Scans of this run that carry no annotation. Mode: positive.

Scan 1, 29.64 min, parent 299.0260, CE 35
strong (>30%): 129.015 283.040
medium (5-30%): 110.939 113.081 130.991 143.038 161.040 174.980 234.987 281.251
weak (<5%): 101.107 105.058 201.201 208.893

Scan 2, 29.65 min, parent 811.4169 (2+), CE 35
strong (>30%): 680.080 736.545
medium (5-30%): 665.784 666.469 681.054 722.607 737.543 787.842 788.611 793.228 802.000 1065.456 1164.519 1165.504 1221.528
weak (<5%): 994.542 1066.496 1222.598

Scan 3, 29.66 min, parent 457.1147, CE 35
strong (>30%): 260.957 320.899 413.051
medium (5-30%): 175.081 216.948 230.954 242.920 276.965 290.937 302.988 366.890 371.049 397.013 441.962
weak (<5%): 218.994 439.090

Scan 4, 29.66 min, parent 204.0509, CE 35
strong (>30%): 133.126 147.013 158.067 161.169 166.006 168.061 176.039 177.057 183.161
medium (5-30%): 118.932 121.092 163.176 167.099 169.034 169.984 185.855 189.113 194.031

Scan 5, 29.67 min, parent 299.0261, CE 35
strong (>30%): 129.098 283.117
medium (5-30%): 97.006 105.041 110.965 113.079 160.970 177.091 191.043 208.876 234.939 281.275
weak (<5%): 131.169 143.065 175.104

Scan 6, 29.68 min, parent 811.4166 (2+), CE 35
strong (>30%): 680.064 736.597
medium (5-30%): 665.860 666.558 681.124 722.445 723.248 727.810 737.516 787.794 788.528 793.179 1065.423 1066.459 1164.544 1165.555 1221.554
weak (<5%): 801.693

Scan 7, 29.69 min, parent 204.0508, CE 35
strong (>30%): 147.138 161.080 175.003 176.012 176.922 183.173 193.803 194.811
medium (5-30%): 144.900 158.161 159.976 163.201 163.970 166.106 167.982 172.038 174.159 191.821

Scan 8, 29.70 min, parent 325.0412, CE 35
strong (>30%): 268.175
medium (5-30%): 269.244

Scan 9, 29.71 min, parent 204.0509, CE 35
strong (>30%): 163.006 168.037 176.040 176.992 182.987 186.121
medium (5-30%): 81.028 132.170 138.139 147.194 148.031 157.144 161.037 169.158 174.070 174.923 179.166 195.124

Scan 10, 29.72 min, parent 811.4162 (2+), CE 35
strong (>30%): 736.612
medium (5-30%): 665.997 679.808 680.417 681.086 722.373 723.053 737.531 787.861 788.593 793.329 801.693 1065.443 1164.523 1165.497
weak (<5%): 1221.507

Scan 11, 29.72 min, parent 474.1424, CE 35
strong (>30%): 433.167
medium (5-30%): 427.990

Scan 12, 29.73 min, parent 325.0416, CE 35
strong (>30%): 268.157
medium (5-30%): 269.181

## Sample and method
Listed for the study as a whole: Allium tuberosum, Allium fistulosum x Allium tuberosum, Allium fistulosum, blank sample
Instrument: LTQ-FT (Thermo Fisher Scientific)
This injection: organism: Allium tuberosum; cultivar: Kinumidori; tissue: leaf
Study: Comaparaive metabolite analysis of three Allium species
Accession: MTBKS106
